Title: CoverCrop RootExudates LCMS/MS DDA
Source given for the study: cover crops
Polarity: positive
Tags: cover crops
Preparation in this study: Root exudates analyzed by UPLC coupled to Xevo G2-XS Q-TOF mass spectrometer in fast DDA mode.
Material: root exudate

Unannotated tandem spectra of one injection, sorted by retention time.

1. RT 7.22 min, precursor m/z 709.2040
149.0238 100
281.0999 65
193.0511 64
237.0743 60
281.1104 50
214.2523 37
709.2081 36
89.0611 22
265.1070 16
473.1379 14
263.0919 13
177.1196 13
565.2481 12
238.0900 11
133.0868 11
238.0786 10
282.1122 10
207.0627 10
266.1332 9
194.0560 9
517.1620 8
133.0935 8

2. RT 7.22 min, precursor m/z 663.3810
398.1935 100
207.0667 85
265.1078 80
265.1551 28
217.1202 25
238.2188 18
399.1942 18
149.0242 14
266.1103 13
645.2153 13
248.1322 9
208.0689 8
200.0937 7
157.0518 6
266.2085 6
380.1764 4
247.0925 4
352.1892 4
363.1215 4
541.4198 4
413.1197 3
497.2327 3

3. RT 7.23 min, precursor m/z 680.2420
265.1070 100
207.0659 54
645.2202 33
266.1118 9
646.2255 7
157.0499 6
149.0194 4
149.0264 4
208.0671 3
421.1486 3
680.2343 2
587.1815 2
247.1016 2
381.1292 2

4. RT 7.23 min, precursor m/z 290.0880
244.1125 100
245.1204 10
272.1061 5
272.1201 3
184.0772 3

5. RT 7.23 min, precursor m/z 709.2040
214.2566 100
193.0485 85
149.0258 77
281.0985 66
281.1144 54
237.0778 53
282.1089 44
193.0606 35
265.1058 31
149.0165 27
207.0686 27
473.1547 26
237.0912 22
517.1733 21
133.0844 20
582.2496 19
692.4506 18
107.0537 16
237.0664 16
89.0641 15
263.1015 15
584.2523 14

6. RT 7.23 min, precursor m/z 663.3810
265.1100 100
207.0680 92
398.1922 47
207.0598 29
646.2185 18
217.1207 15
266.1161 14
645.2235 13
208.0689 11
265.1498 8
413.1254 8
399.1973 8
149.0240 7
248.1248 7
265.1619 6
247.0951 6
200.0941 6
363.1147 5
646.3306 5
238.2113 4
208.0767 4
399.2069 4

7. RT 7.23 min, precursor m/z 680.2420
265.1075 100
207.0654 44
645.2191 29
646.2228 9
266.1146 9
149.0231 7
157.0479 6
587.1811 3
413.1336 3
413.1172 3
421.1534 3
208.0724 3
149.0312 2
277.0733 2
247.1010 2

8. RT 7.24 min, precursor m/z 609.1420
265.1074 100
179.0318 88
385.0894 34
453.1155 29
157.0501 22
207.0658 14
149.0238 13
266.1107 10
493.1499 5
386.0956 5
305.1009 4
229.0465 4
454.1155 4
180.0339 4
363.1113 3
287.0880 3
99.0065 3
135.0448 2
454.1321 2

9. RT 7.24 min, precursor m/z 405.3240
133.1044 100
201.1629 89
112.1146 84
95.0871 81
159.1169 77
227.1805 67
203.1795 65
199.1500 63
173.1327 61
123.1180 60
121.1015 60
213.1660 60
281.2249 57
145.1026 54
187.1479 54
163.1498 53
109.1011 51
215.1801 45
119.0857 44
295.2438 44
241.1985 44
135.1163 42

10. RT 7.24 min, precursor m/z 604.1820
157.0496 100
265.1072 57
207.0661 57
149.0233 40
413.1235 13
363.1077 12
99.0092 8
158.0530 5
266.1164 4
266.1056 3
208.0667 3
355.0815 2
364.1106 2

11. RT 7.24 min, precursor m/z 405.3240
201.1635 100
159.1164 80
119.0868 78
203.1802 71
241.1969 71
161.1342 68
173.1355 65
199.1483 61
215.1825 60
135.1163 59
187.1505 59
95.0856 53
107.0867 52
189.1641 52
112.1184 51
229.2005 50
133.1012 49
213.1733 46
243.2126 44
109.1027 44
147.1152 41
123.1169 41

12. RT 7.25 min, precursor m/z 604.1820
157.0497 100
265.1081 63
207.0655 61
149.0238 38
363.1066 16
413.1244 12
99.0091 7
266.1103 5
208.0702 4
158.0530 4
364.1114 2

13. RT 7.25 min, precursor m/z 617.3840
207.0630 100
423.3691 74
229.1951 61
265.1069 59
424.3652 54
599.3941 52
365.3253 50
175.1481 50
617.3885 46
149.0292 46
203.1784 35
405.3476 35
217.1973 34
189.1653 34
161.1345 32
442.3798 31
119.0854 30
173.1324 30
95.0853 28
218.2007 27
203.1914 26
121.1055 26

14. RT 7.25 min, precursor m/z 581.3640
229.0504 100
299.1286 96
109.1027 91
133.1020 73
189.1629 71
241.1975 71
229.1945 70
405.3519 69
215.1821 64
149.1319 57
177.1639 56
201.1661 53
207.0667 52
147.1195 51
203.1778 49
95.0866 47
243.2092 47
257.2281 46
121.1015 45
255.2146 44
377.9792 43
269.2285 40

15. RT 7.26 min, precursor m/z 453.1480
281.1008 100
367.1347 37
195.0630 35
282.0996 12
368.1444 6
207.0671 6
367.1555 4
100.1125 3
367.2740 3
149.0214 3
189.1677 2
282.1123 2
350.3134 2
140.1146 2

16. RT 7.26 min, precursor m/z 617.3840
423.3642 100
599.4011 96
203.1777 84
265.1082 73
207.0643 56
617.3893 54
217.2019 48
161.1353 47
191.1874 43
215.1830 43
177.1643 39
424.3664 37
405.3526 34
175.1445 34
147.1154 34
229.1983 32
269.2245 30
441.3781 30
187.1519 29
173.1343 29
203.1885 28
189.1667 28

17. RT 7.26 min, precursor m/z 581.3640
299.1278 100
405.3522 81
207.0676 74
189.1646 66
109.1026 64
201.1670 50
217.1949 49
187.1481 45
95.0884 44
203.1801 40
563.3824 37
133.0984 37
227.1829 33
161.1295 33
229.2005 31
177.1620 30
149.0228 29
135.0789 28
173.1340 28
229.0500 27
269.2289 27
121.1049 27

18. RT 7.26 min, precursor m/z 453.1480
281.0982 100
367.1391 73
195.0643 71
281.1091 60
207.0650 13
149.0281 13
265.1158 12
149.0194 11
337.1555 11
229.0575 10
273.1022 9
182.1245 9
436.2455 8
367.2604 8
329.2212 8
165.1016 8
320.2729 7
100.1138 7
130.0600 7
311.1994 6
247.0634 6
355.1632 6

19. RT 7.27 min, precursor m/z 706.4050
455.2301 100
310.1763 79
397.2493 24
146.0602 18
456.2317 16
336.1548 12
274.1547 11
129.1025 11
311.1805 8
438.2092 7
252.2004 7

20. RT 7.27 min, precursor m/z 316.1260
131.0501 100
145.0665 98
216.0663 51
146.0600 40
173.0603 37
135.0819 24
117.0707 11
199.0401 9
132.0542 8
188.0828 7
171.0456 6
117.0775 6
189.0541 6
146.0710 6
196.0787 4
174.0608 4
298.1313 4
107.0526 4
188.0713 4
109.1042 4
248.1599 4
147.0401 3

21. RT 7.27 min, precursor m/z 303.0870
285.1047 100
203.0266 86
203.0374 27
285.1170 26
175.0332 23
148.0198 15
286.1082 13
148.0290 12
204.0375 10
133.0126 8
162.1280 6
121.0112 6
171.1250 6
176.1420 5
145.0981 4
133.0188 4
262.1863 4
176.0313 4
176.0430 4
215.1853 4
263.1695 4
160.0197 3

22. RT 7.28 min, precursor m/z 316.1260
145.0655 100
131.0493 74
135.0823 50
216.0644 45
146.0592 43
173.0656 15
188.0719 12
259.1360 10
173.0553 9
174.0582 9
115.0550 9
189.0545 7
147.0645 6
171.0491 6
159.0863 6
229.2007 6
132.0534 6
127.0538 5
117.0691 5
298.1483 5
117.0784 5
215.1096 5

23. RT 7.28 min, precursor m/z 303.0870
285.1066 100
203.0298 72
148.0175 19
175.0333 13
204.0282 12
148.0262 10
91.0543 9
286.1038 8
176.1514 7
176.1399 7
262.1864 7
166.0459 7
175.0432 6
81.0721 6
176.0215 6
105.0710 6
119.0837 5
83.0849 5
286.1186 5
204.0435 4
286.2306 4
145.0990 4

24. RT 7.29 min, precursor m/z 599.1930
265.1080 100
203.1794 31
452.1682 29
582.3939 24
423.3678 23
385.1632 22
495.1640 21
405.3522 21
386.1760 19
300.1367 19
229.1962 18
541.1797 17
110.1124 17
335.1199 17
229.0528 17
149.0206 16
385.1767 15
207.0712 14
217.1951 14
136.0884 14
421.1189 14
480.1536 13

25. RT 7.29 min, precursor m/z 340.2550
322.2758 100
121.0760 41
135.1234 34
95.0886 29
131.0854 22
107.0884 22
196.1025 21
223.0902 21
326.1956 21
126.0932 20
133.0681 20
161.1419 19
264.1534 19
109.1053 19
198.0903 19
230.0856 18
117.0730 18
245.0188 18
248.2059 17
147.0791 17
214.1254 16
300.1586 16

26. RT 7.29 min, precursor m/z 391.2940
309.2534 100
292.2285 32
350.1713 30
391.2897 23
278.1464 22
120.0850 20
310.2606 20
374.2478 19
309.2690 19
204.9774 18
135.0840 18
254.2115 16
179.0760 16
373.2000 16
227.0932 16
275.1383 15
273.1011 15
373.2354 15
210.0925 14
292.2415 14
289.2284 14
300.1433 13

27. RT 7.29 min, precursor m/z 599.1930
265.1079 100
207.0675 53
452.1736 27
479.1476 23
385.1593 21
257.2328 20
149.1341 20
203.1743 16
479.1686 15
385.1736 15
541.1649 15
266.1195 14
501.1040 14
581.3582 14
495.1661 14
582.2227 13
175.1499 13
581.2035 13
229.0517 13
405.3491 12
247.1013 12
203.1852 11

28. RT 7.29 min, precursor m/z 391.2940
309.2635 100
309.2475 72
149.0213 28
292.2177 26
295.1321 25
135.0801 22
245.1618 22
268.1140 20
309.1489 20
315.2061 19
226.1781 18
374.1721 17
178.1306 17
291.1361 16
166.1236 15
164.0695 15
252.1048 15
265.1451 15
356.2324 15
375.3094 14
204.9810 14
166.1340 14

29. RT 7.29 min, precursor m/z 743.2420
743.2531 100
207.0686 2
265.1036 2
471.1585 1
157.0543 1
519.1826 1
725.4100 1
726.2509 1
686.2332 1
149.0282 1
413.1320 1
528.2112 1
421.1068 1
561.2295 1
726.3282 1
207.0600 1
695.8316 1
722.4444 1
726.0148 1
472.2274 1
725.4778 1

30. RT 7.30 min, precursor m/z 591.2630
203.0822 100
146.0606 76
208.1345 30
180.1391 23
282.1182 14
327.1369 11
339.1333 9
384.1570 8
120.0836 8
118.0717 7
118.0639 7
293.1289 6
175.0923 5
353.1874 5
265.0870 5
193.0981 5
182.0858 4
367.1396 4
573.2800 4
239.1044 4
410.2063 4
264.1048 4

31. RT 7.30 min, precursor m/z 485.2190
467.2313 100
468.2362 29
293.2155 14
121.0400 13
449.2260 8
207.0651 7
149.0247 7
485.2213 6
151.1117 4
189.0592 4
279.1573 3
450.2256 3
203.1507 3
297.0425 3
468.3513 3
135.0773 2
467.2958 2
122.0439 2
349.1809 2

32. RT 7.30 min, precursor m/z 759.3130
221.0921 100
430.2332 61
210.1494 20
329.2342 17
430.2485 14
520.2841 10
759.3077 10
431.2327 9
265.1090 9
120.0769 8
237.0770 7
452.2013 7
207.0593 7
329.2123 6
381.1135 6
403.1574 6
120.0836 6
283.1269 6
146.0554 6
146.0627 6
462.2439 5
247.1889 5

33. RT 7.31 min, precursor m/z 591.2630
203.0822 100
146.0605 95
208.1340 29
180.1396 28
327.1384 15
120.0818 14
339.1381 11
118.0662 10
175.0872 9
353.1800 8
182.0842 8
265.0852 7
384.1598 7
147.0661 7
293.1270 6
282.1188 6
204.0903 5
236.1163 5
239.0991 5
204.0818 5
177.1038 5
353.1957 5

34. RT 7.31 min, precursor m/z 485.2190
467.2311 100
468.2296 19
293.2120 14
121.0408 12
449.2205 11
468.2556 7
207.0683 4
189.0548 4
149.0246 4
149.0326 3
355.0860 3
297.0343 3
325.1805 3
358.1892 3
440.2639 3
139.0540 2
265.1129 2

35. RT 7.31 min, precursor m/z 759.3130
221.0922 100
430.2364 60
221.1025 20
207.0676 20
329.2281 19
210.1536 16
265.1049 14
120.0788 12
671.3657 12
431.2367 10
464.0797 9
741.3494 9
146.0679 9
219.0760 9
146.0582 8
118.0687 8
550.1196 8
442.2375 7
617.4180 7
133.0954 7
742.4003 6
149.0316 6

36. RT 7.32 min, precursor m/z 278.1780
201.0465 100
124.0776 12
250.2169 8
110.0626 5
251.2185 4
173.0584 3
110.0564 3
95.0882 3
108.0840 2
173.0477 2

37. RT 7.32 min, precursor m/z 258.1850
121.0294 100
228.1747 16
186.1274 14
200.1415 12
198.0693 12
93.0305 10
144.0904 10
196.0899 10
215.1667 10
160.1162 10
185.0940 9
213.0931 8
128.0595 8
181.0778 7
214.1617 7
173.1335 6
215.0747 6
201.1571 6
157.1078 6
133.0917 5
146.0961 5
173.1157 5

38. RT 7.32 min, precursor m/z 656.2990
299.1274 100
265.1112 47
299.1417 39
133.0852 35
99.0458 29
347.2061 27
656.3074 23
166.0883 22
100.1153 22
500.7768 20
266.1206 19
445.2413 18
177.1104 18
175.0935 17
89.0592 16
620.3688 15
103.0374 14
99.0514 14
618.7569 14
614.7588 13
300.1270 13
445.2605 12

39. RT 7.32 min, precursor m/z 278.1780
201.0463 100
250.2181 11
124.0800 7
173.0534 6
110.0610 6
124.0722 3

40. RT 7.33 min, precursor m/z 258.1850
121.0289 100
93.0343 18
186.1329 11
200.1403 9
198.0654 8
213.0978 8
201.1471 6
213.0885 6
214.1631 5
185.0957 5
129.0724 5
158.0954 5
146.0964 5
215.1624 5
161.1161 5
117.0732 4
242.1907 4
172.1133 4
142.0755 4
228.1812 4
186.1231 4
115.0557 4

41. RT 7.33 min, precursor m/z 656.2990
299.1286 100
99.0439 95
656.2977 88
179.0351 65
445.2513 60
207.0623 58
135.0802 54
177.1118 54
99.0490 48
265.1093 46
194.0946 39
639.3648 39
195.1213 36
453.2766 35
103.0383 34
207.0722 33
174.0904 32
187.0941 31
584.2153 30
177.1203 30
300.1262 29
100.1158 29

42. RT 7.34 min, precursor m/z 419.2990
320.2210 100
373.3218 91
302.2173 66
149.0213 51
274.2167 47
275.2499 42
291.2495 42
337.2527 39
338.2334 38
287.2052 28
207.0645 22
374.3282 22
189.0583 22
357.3315 21
287.2177 20
173.0655 18
319.2436 17
338.1464 17
302.2018 16
149.0322 16
291.2331 13
192.1347 12

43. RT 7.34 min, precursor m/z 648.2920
567.0813 100
207.0635 66
149.0246 64
207.0726 57
229.0552 34
630.3755 34
141.0291 33
536.1998 33
568.1004 27
584.3663 23
604.4335 23
273.1451 22
462.2956 22
400.9018 21
355.0873 21
384.6932 21
617.1384 21
100.1173 20
487.4869 20
247.1236 19
617.2548 19
218.1582 18

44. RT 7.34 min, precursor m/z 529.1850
207.0658 100
149.0232 86
265.1081 18
189.0551 10
208.0682 10
363.1037 7
355.0818 6
305.0695 5
157.0480 4
150.0262 4
99.0090 3
323.1467 3
413.1288 3
323.1592 2
121.0283 2

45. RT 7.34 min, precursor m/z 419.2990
320.2225 100
302.2124 82
287.2094 79
402.3006 53
207.0701 53
149.0239 47
373.3140 40
357.3274 40
373.3309 39
338.2372 38
337.2491 33
275.2498 30
338.2629 29
338.2173 26
274.2138 25
276.2546 24
117.0724 24
402.3357 22
374.3225 22
149.0316 22
189.0554 20
150.0293 19

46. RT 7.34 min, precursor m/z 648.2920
207.0672 100
265.1059 65
567.0822 53
149.0323 36
372.7094 31
120.0650 28
451.0796 27
447.1126 25
626.2327 24
347.0793 22
566.2198 22
237.1608 22
157.0488 21
107.0947 20
630.2645 20
145.0944 19
152.0605 19
639.3373 19
532.6989 18
536.1665 18
140.1476 18
100.1147 17

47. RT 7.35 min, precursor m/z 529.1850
207.0654 100
149.0237 92
355.0823 12
265.1050 10
157.0498 8
363.1034 7
189.0545 6
297.0370 4
208.0659 4
208.0753 4
305.0621 3
150.0292 3
363.1165 3
297.0563 2
99.0120 2

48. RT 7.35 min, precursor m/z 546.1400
207.0654 100
363.1068 48
149.0233 40
413.1224 34
355.0821 28
157.0498 23
305.0653 9
208.0687 6
414.1277 6
364.1120 6
189.0572 6
511.1229 5
297.0388 5
99.0096 4
247.0970 3
356.0817 2

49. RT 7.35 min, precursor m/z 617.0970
265.1081 100
403.1019 47
207.0702 43
266.1107 21
207.0623 19
443.1275 13
179.0350 11
421.1537 11
363.1111 10
342.1611 10
305.1052 7
149.0223 6
229.0459 6
389.1736 6
363.0974 6
536.2460 5
404.1020 5
598.2460 5
215.0929 4
255.0824 4
559.1404 4
149.0335 4

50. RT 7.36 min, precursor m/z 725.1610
609.1578 100
179.0327 64
413.1212 48
207.0689 45
658.4574 41
609.1761 37
363.1062 36
313.0639 30
265.1103 28
610.1547 28
551.1195 28
207.0573 27
518.2784 27
277.1687 24
258.1187 23
502.2067 22
149.0339 21
627.3193 21
707.1955 21
716.8773 20
222.1572 19
557.2487 18

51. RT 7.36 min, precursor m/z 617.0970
265.1072 100
403.1012 64
207.0632 22
421.1471 15
149.0242 11
404.1047 9
443.1477 9
363.1156 7
247.0959 7
215.0881 7
266.1137 6
413.1324 5
576.2920 5
229.0536 5
443.1275 5
390.3194 4
363.0977 4
229.0444 4
393.1271 4
355.0850 4
207.0800 3
385.0859 3

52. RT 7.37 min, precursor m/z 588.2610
100.1129 100
207.0670 18
588.2681 16
83.0850 7
265.1088 5
149.0261 5
414.1269 4
383.1829 4
101.1149 3
157.0497 3
208.0649 3
427.0163 3
413.1214 2
436.9297 2
427.0028 2
571.2771 2
397.1750 2
149.0168 2
101.1230 2
144.0796 2
570.2645 2
248.0977 2

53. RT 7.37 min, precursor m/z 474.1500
299.0471 100
358.0894 96
149.0230 85
300.0502 69
190.0588 68
150.0289 65
189.0549 58
298.0455 53
209.0726 52
191.0642 45
149.0289 33
416.1357 27
208.0755 26
210.0748 26
356.0838 24
357.0863 24
208.0644 23
190.0664 22
189.0658 22
297.0397 18
151.0305 17
358.1135 17

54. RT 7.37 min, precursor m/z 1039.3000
511.1572 100
551.1165 89
512.1613 23
552.1174 17

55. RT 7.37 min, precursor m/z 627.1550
229.0495 100
229.0699 42
413.1264 21
207.0632 16
157.0506 12
229.0797 12
421.0875 9
100.1124 9
215.0306 9
149.0246 9
230.0500 8
461.1519 8
247.1006 6
541.1814 6
207.0731 5
355.0859 5
399.1090 5
265.1016 5
215.0461 5
189.0636 4

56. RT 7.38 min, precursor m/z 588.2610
100.1122 100
207.0675 10
149.0216 8
265.1102 7
588.2565 7
368.9729 7
157.0528 4
83.0882 4
101.1167 4
471.1699 4
83.0830 3
528.2812 3
415.1412 2
266.1083 2
178.1222 2
305.0616 2
427.0117 2

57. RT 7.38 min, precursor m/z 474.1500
149.0210 100
150.0264 90
207.0645 86
191.0654 85
358.0860 79
299.0477 77
300.0474 70
298.0424 70
149.0301 68
190.0586 65
357.0869 61
358.1011 59
209.0691 58
356.0858 56
189.0629 46
189.0532 46
300.0603 44
151.0334 44
267.1154 32
248.1039 31
297.0428 31
208.0668 29

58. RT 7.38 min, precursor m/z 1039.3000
511.1581 100
551.1163 71
512.1616 19
552.1192 14

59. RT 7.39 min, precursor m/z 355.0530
297.0400 100
149.0233 71
298.0408 10
121.0288 8
189.0528 6
131.0853 3
295.1323 3
190.0593 3
208.0587 3
295.2488 3
159.0796 2
192.0403 2
121.1024 2
298.0569 2
173.0596 2
297.2368 2

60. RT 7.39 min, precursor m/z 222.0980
207.1046 100
206.0955 18
165.0679 9
208.1080 7
166.0770 6
191.0714 4
192.0766 3
191.0815 3
222.0952 3
179.0938 3
180.0884 3
147.0058 3

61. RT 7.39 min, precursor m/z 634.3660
233.0934 100
146.0602 85
414.1648 25
282.1148 18
222.1522 17
207.0677 15
194.1535 15
634.3637 15
242.2126 14
369.1548 14
269.1123 10
205.0970 10
396.1570 10
410.3223 10
314.2422 9
249.0915 7
149.0224 7
314.2280 7
142.1207 6
211.1334 6
265.1067 5
617.2886 5

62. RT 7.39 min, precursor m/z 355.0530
297.0407 100
149.0234 68
298.0458 14
150.0263 8
189.0581 8
298.0336 5
250.0785 4
121.0263 4
103.0241 3
121.0199 3
95.0917 3
133.0245 3
274.1306 3
189.0470 3
274.1476 3
251.0333 3
313.6776 3
310.1814 3
281.0562 3
153.0762 2
167.0695 2
310.2759 2

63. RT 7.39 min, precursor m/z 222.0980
207.1042 100
206.0994 16
208.1077 12
165.0714 10
166.0781 6
179.0832 5
191.0758 4
192.0824 3
220.1127 3
